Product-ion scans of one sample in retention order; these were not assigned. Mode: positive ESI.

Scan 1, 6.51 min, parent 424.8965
mass/charge  rel_int
158.915  100
311.125  5
330.829  7
383.876  7
388.273  5
389.192  4
395.240  4
406.149  41
407.113  42
408.076  7

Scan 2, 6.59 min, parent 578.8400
mass/charge  rel_int
158.881  57
444.384  9
460.884  9
464.461  8
465.101  28
485.024  10
507.213  13
519.301  8
535.297  11
537.851  24
543.201  11
549.384  12
555.958  9
560.363  48
561.192  100
562.197  33
563.113  13
570.147  26

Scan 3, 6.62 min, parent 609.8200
mass/charge  rel_int
91.057  4
149.045  12
167.055  3
221.084  24
239.094  13
281.050  10
285.009  33
299.061  21
344.975  5
355.069  100
400.984  8
415.036  7
418.995  6

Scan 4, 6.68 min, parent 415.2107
mass/charge  rel_int
119.022  100
127.004  8
132.986  6
247.076  3
277.133  8
279.176  4
295.100  27
397.171  11
398.070  5

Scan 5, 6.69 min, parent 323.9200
mass/charge  rel_int
121.028  10
151.073  10
165.088  18
220.078  20
220.119  15
221.151  25
235.167  18
248.869  9
252.166  5
253.177  100
254.180  9
277.176  6
278.162  5
301.901  4
305.118  6
309.961  10
311.074  5
312.081  5

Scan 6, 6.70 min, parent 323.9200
mass/charge  rel_int
231.054  8
235.141  9
242.235  9
252.237  6
253.153  100
254.242  14
263.182  12
267.113  6
277.166  9
278.106  5
282.990  12
289.132  9
293.152  9
295.183  5
296.149  12
305.182  30
306.226  55
307.114  39

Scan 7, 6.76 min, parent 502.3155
mass/charge  rel_int
119.086  74
121.028  94
133.065  76
133.086  46
158.963  100
263.037  42
263.172  39
290.940  57
309.747  31
361.272  53
373.930  41
419.896  38
447.314  34
449.910  34
484.672  38

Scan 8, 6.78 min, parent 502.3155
mass/charge  rel_int
315.130  4
361.333  31
388.115  5
397.345  4
408.042  6
415.204  10
458.159  8
459.272  8
460.860  65
461.876  45
466.355  5
472.151  7
478.862  8
479.874  14
484.148  49
485.209  100
485.933  10
494.053  12

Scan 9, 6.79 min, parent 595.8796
mass/charge  rel_int
108.044  100
236.251  6
240.732  6
278.873  9
281.307  6
313.137  6
409.671  6
502.103  28
579.267  7

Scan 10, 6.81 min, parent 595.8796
mass/charge  rel_int
482.068  8
502.112  6
503.150  5
551.285  4
552.274  3
554.908  100
560.465  4
567.007  3
572.831  14
577.360  10
578.490  62
579.342  12
586.982  14

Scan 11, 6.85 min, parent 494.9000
mass/charge  rel_int
453.876  100
471.872  19
477.728  25

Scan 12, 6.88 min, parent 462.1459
mass/charge  rel_int
367.938  14
417.222  3
418.181  3
420.907  9
427.133  14
438.931  3
444.249  40
445.102  100
453.257  4

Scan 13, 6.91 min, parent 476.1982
mass/charge  rel_int
221.046  4
362.082  5
369.150  17
381.800  6
419.248  4
420.235  27
434.898  15
441.217  6
445.205  7
452.902  3
458.254  19
459.161  100
467.562  4

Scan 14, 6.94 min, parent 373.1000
mass/charge  rel_int
91.057  15
93.054  4
99.044  6
101.059  3
111.044  8
151.041  4
187.096  22
268.999  4
270.976  6
283.263  12
285.009  23
286.010  11
287.006  100
301.058  6
303.114  4
337.235  9
357.067  49
373.097  4

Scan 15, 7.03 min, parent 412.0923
mass/charge  rel_int
298.154  12
299.090  5
323.297  23
329.971  26
342.193  8
352.254  8
366.211  9
368.199  11
369.217  5
370.385  6
371.122  8
377.190  10
382.807  6
383.946  7
393.268  11
394.238  100
395.116  86
395.986  14

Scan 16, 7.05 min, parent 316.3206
mass/charge  rel_int
106.104  11
187.179  8
195.100  35
196.135  6
201.969  8
211.135  25
213.994  35
226.229  12
270.151  18
271.165  7
272.177  10
273.978  7
281.172  9
285.986  11
288.114  9
298.166  100
299.111  62
300.001  10

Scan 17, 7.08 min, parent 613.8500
mass/charge  rel_int
355.100  4
356.051  8
357.021  17
358.020  12
359.095  8
499.149  5
500.074  7
569.363  4
570.832  3
572.801  100
573.420  7
578.184  4
590.891  20
595.453  18
596.121  26
597.093  22
604.809  3

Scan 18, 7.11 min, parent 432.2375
mass/charge  rel_int
119.133  4
312.250  4
318.105  6
318.990  10
319.888  4
320.890  47
321.941  8
322.865  30
339.104  6
343.113  6
343.996  24
345.013  4
360.951  4
397.251  7
402.261  11
414.162  55
415.200  100
423.671  7

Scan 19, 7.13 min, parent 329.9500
mass/charge  rel_int
211.172  5
215.105  5
229.143  4
251.083  4
253.032  5
254.030  7
255.156  4
269.183  5
270.093  4
283.294  5
284.205  7
286.195  4
288.819  30
294.264  4
311.193  68
312.097  100
313.049  44
320.767  9

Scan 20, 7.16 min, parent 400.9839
mass/charge  rel_int
201.147  9
227.103  11
283.309  9
286.961  17
299.143  14
300.162  16
329.222  11
331.150  10
340.974  10
355.152  15
360.064  10
365.245  22
371.295  32
382.344  19
383.221  100
384.057  25
385.938  42
392.668  15

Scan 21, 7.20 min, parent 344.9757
mass/charge  rel_int
250.882  4
285.092  4
288.226  7
299.140  5
301.226  3
309.098  6
313.246  5
315.038  6
326.119  21
327.127  100
328.108  14
328.927  10

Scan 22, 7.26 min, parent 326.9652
mass/charge  rel_int
132.969  9
211.092  6
212.070  10
233.173  8
250.994  100
253.128  10
255.124  12
256.107  26
257.184  7
267.188  9
269.147  14
271.078  6
281.183  10
283.169  8
297.089  11
308.211  18
309.133  93
310.205  10

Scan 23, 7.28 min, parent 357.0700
mass/charge  rel_int
135.009  9
257.166  9
267.073  25
268.038  17
268.957  91
269.959  7
285.163  7
287.090  19
297.238  9
300.994  8
311.115  11
321.296  7
327.034  12
329.195  8
338.285  9
339.159  100
340.099  23
341.112  11

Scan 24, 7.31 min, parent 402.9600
mass/charge  rel_int
283.266  30
284.280  12
286.954  8
289.083  12
309.022  17
325.134  9
326.123  7
342.896  12
347.164  9
359.167  7
362.014  12
367.269  16
373.319  7
384.329  29
385.258  100
386.151  30
386.990  21
387.979  36

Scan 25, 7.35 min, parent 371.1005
mass/charge  rel_int
91.057  13
149.045  9
165.088  4
266.998  4
268.977  8
281.050  3
285.009  100
299.061  6
301.058  4
301.118  3
355.069  39

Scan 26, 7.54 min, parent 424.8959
mass/charge  rel_int
158.897  100
311.013  8
330.866  9
350.208  5
365.018  5
368.085  13
369.111  6
379.236  7
380.240  5
384.029  5
389.285  8
390.244  6
395.299  13
397.173  5
406.191  41
407.200  82
408.139  14
415.984  7

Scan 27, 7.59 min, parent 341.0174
mass/charge  rel_int
171.140  6
211.192  6
251.116  12
253.175  8
267.153  6
269.161  5
270.125  6
281.152  12
285.109  10
295.138  13
297.147  6
305.260  7
313.187  6
322.232  20
323.159  100
324.104  26
325.052  9
326.071  17

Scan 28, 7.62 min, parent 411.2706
mass/charge  rel_int
133.057  9
261.112  10
265.098  11
297.020  16
317.094  9
351.144  10
355.095  11
365.240  49
367.243  7
369.162  16
370.077  8
375.334  9
376.216  8
379.067  8
383.142  14
393.151  100
394.178  34
402.146  8

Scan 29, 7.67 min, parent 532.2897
mass/charge  rel_int
411.167  11
418.112  11
445.236  12
455.997  11
472.147  19
488.393  11
490.684  14
496.187  13
497.229  35
501.183  15
502.278  41
504.137  27
514.272  70
515.157  100
516.138  15
521.601  13
522.957  18
524.076  13

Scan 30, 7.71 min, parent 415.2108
mass/charge  rel_int
91.054  3
119.025  100
127.014  7
132.979  5
227.078  6
277.125  7
279.049  4
295.064  26
397.132  17
398.020  3

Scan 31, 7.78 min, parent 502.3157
mass/charge  rel_int
361.257  37
387.936  7
413.342  5
415.229  10
443.132  5
452.416  5
455.918  5
459.248  6
460.774  18
461.945  10
467.261  11
470.044  4
472.221  9
480.020  5
484.235  67
485.286  100
492.756  8
493.602  15

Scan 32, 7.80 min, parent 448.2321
mass/charge  rel_int
313.018  4
334.117  4
388.078  4
392.105  4
395.240  5
400.128  20
402.261  6
404.262  5
406.977  6
407.903  4
413.170  18
416.185  4
418.220  4
420.297  5
429.314  5
430.184  62
431.179  100
432.086  78

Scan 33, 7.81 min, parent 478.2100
mass/charge  rel_int
119.086  7
133.064  16
149.060  16
266.889  29
284.900  47
302.912  16
360.877  33
378.886  100
388.161  12
396.898  22
400.984  50
402.969  10
404.945  12
418.994  89
419.966  6
433.121  6
460.058  61
472.881  6

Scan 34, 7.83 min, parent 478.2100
mass/charge  rel_int
293.026  9
371.095  7
383.920  10
418.177  5
432.173  5
433.207  7
436.806  75
437.715  7
442.476  5
443.135  21
447.204  10
448.216  12
454.828  13
460.091  88
461.132  100
461.999  20
466.763  6
469.536  9

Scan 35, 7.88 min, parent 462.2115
mass/charge  rel_int
380.030  5
421.027  5
427.216  4
431.281  4
444.226  22
445.223  100
453.049  4

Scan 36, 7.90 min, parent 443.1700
mass/charge  rel_int
111.047  3
119.039  28
132.999  9
158.904  33
162.999  12
221.062  6
273.229  3
279.111  9
291.031  19
293.059  16
309.071  100
383.135  4
401.903  11
413.205  16
415.215  4
425.112  64
426.155  10
433.834  5

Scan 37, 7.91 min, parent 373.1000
mass/charge  rel_int
91.057  17
111.044  11
129.091  14
187.096  10
211.076  5
261.049  6
270.278  7
270.975  11
281.769  5
283.262  22
285.009  24
286.008  20
287.006  100
301.059  10
316.321  20
357.067  12
362.953  6
373.095  9

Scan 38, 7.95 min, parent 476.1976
mass/charge  rel_int
221.040  5
369.164  18
413.244  5
417.260  3
419.277  4
420.203  33
430.530  3
431.188  39
432.161  3
434.930  4
441.250  7
443.157  3
445.220  4
458.333  24
459.178  100
460.094  5
467.140  4

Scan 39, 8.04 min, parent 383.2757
mass/charge  rel_int
165.057  26
209.083  24
247.186  12
269.191  100
313.177  48
337.238  4
365.226  4

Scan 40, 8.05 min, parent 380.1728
mass/charge  rel_int
107.967  12
111.854  5
112.121  5
146.979  4
171.968  6
180.980  10
198.991  9
233.151  7
242.955  8
251.162  5
255.027  11
265.176  12
299.017  100
309.202  21
327.698  5
356.290  6

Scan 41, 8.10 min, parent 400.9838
mass/charge  rel_int
236.862  7
265.059  6
281.110  8
287.104  5
301.088  4
311.134  4
318.975  100
331.148  11
337.016  9
355.171  5
357.179  4
365.231  9
369.055  5
371.264  7
382.336  13
383.179  44
384.058  9
385.935  11

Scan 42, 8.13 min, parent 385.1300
mass/charge  rel_int
165.088  100
166.080  8
166.092  43
181.119  4
202.962  5
209.114  13
210.118  10
220.972  10
247.166  4
248.170  9
263.045  7
269.172  24
270.175  36
271.177  3
314.200  4
338.238  4

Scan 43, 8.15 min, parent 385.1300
mass/charge  rel_int
165.061  4
209.068  3
220.930  12
269.145  7
270.146  13
303.020  100
314.159  7
367.199  5

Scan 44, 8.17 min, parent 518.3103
mass/charge  rel_int
431.178  13
442.150  100
455.166  20
458.233  9
462.280  9
472.030  17
476.758  31
477.838  32
483.245  17
487.370  9
488.376  19
495.915  11
499.539  10
500.317  90
501.173  74
502.051  9
507.001  13
509.401  29

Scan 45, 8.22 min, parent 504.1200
mass/charge  rel_int
385.119  3
422.031  4
431.227  5
469.242  7
486.293  10
487.212  100

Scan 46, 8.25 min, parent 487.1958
mass/charge  rel_int
119.024  100
251.092  4
367.133  4
443.247  5
451.331  3
457.204  3
469.149  30
470.158  7

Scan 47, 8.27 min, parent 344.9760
mass/charge  rel_int
213.122  4
241.169  7
285.153  9
288.339  9
289.163  5
298.911  8
309.195  9
310.251  4
313.177  4
315.136  5
317.235  3
326.184  16
327.156  100
328.129  12
328.970  15

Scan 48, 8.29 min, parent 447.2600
mass/charge  rel_int
106.084  6
119.025  100
126.985  5
133.004  8
150.996  24
251.089  6
279.060  26
295.092  8
307.170  3
309.066  5
327.095  17
401.273  5
413.183  16
417.303  4
429.190  24
430.172  10
431.088  44
438.136  3

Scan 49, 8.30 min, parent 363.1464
mass/charge  rel_int
151.073  10
191.106  9
213.053  6
225.090  8
233.150  10
251.046  100
252.127  4
269.080  14
281.171  4
293.085  9
293.172  6
307.109  75
317.209  5
326.965  7
327.222  4
344.976  61
345.110  6
345.146  6

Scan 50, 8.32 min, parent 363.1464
mass/charge  rel_int
149.008  9
247.060  22
249.211  5
265.146  6
269.125  6
281.019  5
293.132  12
303.218  5
307.094  88
317.189  8
319.238  10
327.047  36
328.966  8
331.256  5
333.246  5
335.233  8
345.104  100
346.070  14

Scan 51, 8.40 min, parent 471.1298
mass/charge  rel_int
119.120  11
357.092  11
371.149  10
378.015  7
401.309  16
411.227  11
412.790  6
415.187  10
425.334  7
427.401  6
435.256  8
436.178  6
441.161  39
443.106  9
453.101  100
454.113  38
461.821  14
462.817  6

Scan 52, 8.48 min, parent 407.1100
mass/charge  rel_int
273.010  45
305.158  4
313.010  5
324.995  100
333.186  7
337.166  6
347.204  8
351.025  8
361.124  13
363.092  4
365.986  5
371.264  8
377.279  5
379.092  6
388.447  5
389.175  79
390.211  16
398.161  13

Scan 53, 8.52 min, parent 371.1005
mass/charge  rel_int
91.057  15
116.071  4
149.045  7
167.055  3
266.999  6
268.978  7
281.051  3
285.009  100
299.060  5
355.069  38

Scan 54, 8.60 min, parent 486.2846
mass/charge  rel_int
207.030  10
318.068  8
336.108  20
352.169  19
372.168  19
392.174  9
399.164  21
404.061  8
413.245  13
415.816  9
430.244  7
445.109  12
450.308  13
451.202  18
468.231  100
469.219  75
476.983  17
477.948  8

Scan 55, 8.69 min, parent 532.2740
mass/charge  rel_int
413.137  4
441.160  10
453.227  15
459.140  5
471.268  6
497.209  79
504.145  4
513.347  3
514.249  13
515.208  100
515.860  6

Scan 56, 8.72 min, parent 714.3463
mass/charge  rel_int
119.085  100
135.080  11
147.044  49
149.059  9
167.966  5
256.010  6
280.717  5
287.231  5
292.247  6
293.102  16
378.958  5
401.194  14
419.206  9
544.411  6
565.977  5
583.667  6
613.884  5
697.097  43

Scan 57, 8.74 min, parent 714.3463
mass/charge  rel_int
563.216  13
679.334  5
696.380  11
697.344  100

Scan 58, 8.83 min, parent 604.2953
mass/charge  rel_int
265.226  6
375.150  4
467.217  6
469.236  7
485.191  9
513.199  63
525.314  6
531.141  19
543.252  8
569.274  100
586.301  15
587.263  52

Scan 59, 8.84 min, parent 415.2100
mass/charge  rel_int
119.047  100
126.988  7
132.994  5
247.085  3
277.062  8
279.070  4
295.096  27
397.203  16
398.148  6

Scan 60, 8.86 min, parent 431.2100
mass/charge  rel_int
119.038  84
135.019  14
158.946  5
223.107  17
251.086  25
263.058  6
267.088  16
279.098  12
280.102  8
281.087  11
293.054  7
311.125  17
319.006  11
320.100  11
320.933  11
343.019  8
401.289  8
413.213  100

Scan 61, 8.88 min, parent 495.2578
mass/charge  rel_int
219.040  4
221.091  25
277.144  6
327.239  4
347.203  8
377.241  6
395.240  100
439.193  8
453.716  5
477.244  98
478.287  6
486.522  3

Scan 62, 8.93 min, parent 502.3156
mass/charge  rel_int
361.308  30
415.256  5
429.213  9
442.242  10
446.187  8
456.201  7
458.301  8
459.270  11
460.930  9
466.305  8
467.244  19
472.319  17
475.249  6
484.241  73
485.237  100
486.024  8
487.741  5
493.488  15

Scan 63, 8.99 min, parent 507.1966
mass/charge  rel_int
427.148  50
447.222  3
461.218  3
471.397  4
472.154  9
489.304  18
490.163  100
507.204  4

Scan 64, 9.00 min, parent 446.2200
mass/charge  rel_int
235.021  5
335.108  4
411.239  6
428.209  11
429.157  100
430.059  28

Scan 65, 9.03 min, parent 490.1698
mass/charge  rel_int
119.040  54
132.996  15
279.142  10
340.081  11
396.146  27
413.192  20
427.151  27
431.191  18
434.243  11
444.151  31
445.223  10
455.273  23
460.196  10
472.181  100
473.206  55
481.101  12
481.799  10
490.172  12

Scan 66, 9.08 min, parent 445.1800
mass/charge  rel_int
119.066  12
279.098  8
293.148  5
295.132  6
297.107  17
311.106  24
333.129  4
334.134  3
341.055  6
389.202  4
399.195  5
409.124  4
426.266  4
427.206  41
428.222  14
429.112  100

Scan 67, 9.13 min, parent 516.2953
mass/charge  rel_int
429.184  26
455.371  6
456.287  7
459.259  41
460.247  66
463.099  6
470.213  13
473.213  17
480.287  8
481.177  39
485.325  6
486.226  12
488.228  6
497.210  10
498.285  100
499.204  91
507.232  19
507.898  11

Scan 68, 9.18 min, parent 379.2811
mass/charge  rel_int
233.095  5
265.148  100
286.082  3
303.181  13
309.158  52
333.186  15
349.287  5
351.229  3
361.176  19
362.133  9

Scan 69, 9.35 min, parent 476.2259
mass/charge  rel_int
119.021  12
135.032  7
238.102  4
265.093  4
281.061  3
339.119  4
369.188  5
382.166  14
399.162  8
420.219  16
430.220  4
441.260  6
458.341  14
459.200  100

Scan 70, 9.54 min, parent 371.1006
mass/charge  rel_int
91.057  22
149.045  8
173.060  5
179.107  19
191.106  7
192.110  5
221.151  5
237.146  14
265.140  19
266.999  4
268.978  8
271.092  4
281.051  6
285.009  100
299.061  9
301.117  17
335.219  15
355.070  8

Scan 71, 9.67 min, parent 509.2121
mass/charge  rel_int
341.163  4
381.194  28
409.251  5
415.038  4
424.167  23
449.255  5
453.152  49
463.271  9
465.263  9
473.287  9
474.275  18
479.250  5
481.189  8
490.462  12
491.260  79
492.181  100
492.966  5
500.407  5

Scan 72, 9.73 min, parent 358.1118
mass/charge  rel_int
146.985  3
149.023  11
191.043  15
193.988  4
213.079  4
269.081  13
277.081  11
294.095  12
295.100  36
311.202  3
312.105  88
313.106  4
322.190  4
323.280  5
339.218  5
340.106  100
341.114  24
342.027  4

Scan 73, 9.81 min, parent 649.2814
mass/charge  rel_int
420.149  12
512.203  42
514.236  28
530.196  63
532.240  20
558.201  100
576.170  87
588.282  14
613.651  5
614.301  29
630.562  4
631.374  17
632.307  35

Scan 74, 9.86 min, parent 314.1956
mass/charge  rel_int
195.065  42
226.052  4
240.135  5
241.049  14
253.173  7
254.160  5
257.149  5
258.105  7
268.154  14
269.256  4
270.170  6
272.182  5
278.154  10
279.131  10
286.136  11
296.166  100
297.133  54
311.142  4

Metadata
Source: Homo sapiens
MS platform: LTQ Orbitrap Velos
Preparation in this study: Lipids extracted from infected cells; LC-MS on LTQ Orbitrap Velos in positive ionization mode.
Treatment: icSARS-CoV delta ORF6 mutant infection
Time: 36 h post-infection
Strain: 2B4
Material: cells
Method: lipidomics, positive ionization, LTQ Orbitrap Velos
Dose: MOI 5
Dataset: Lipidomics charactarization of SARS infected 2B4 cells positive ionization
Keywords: proteomics
Accession: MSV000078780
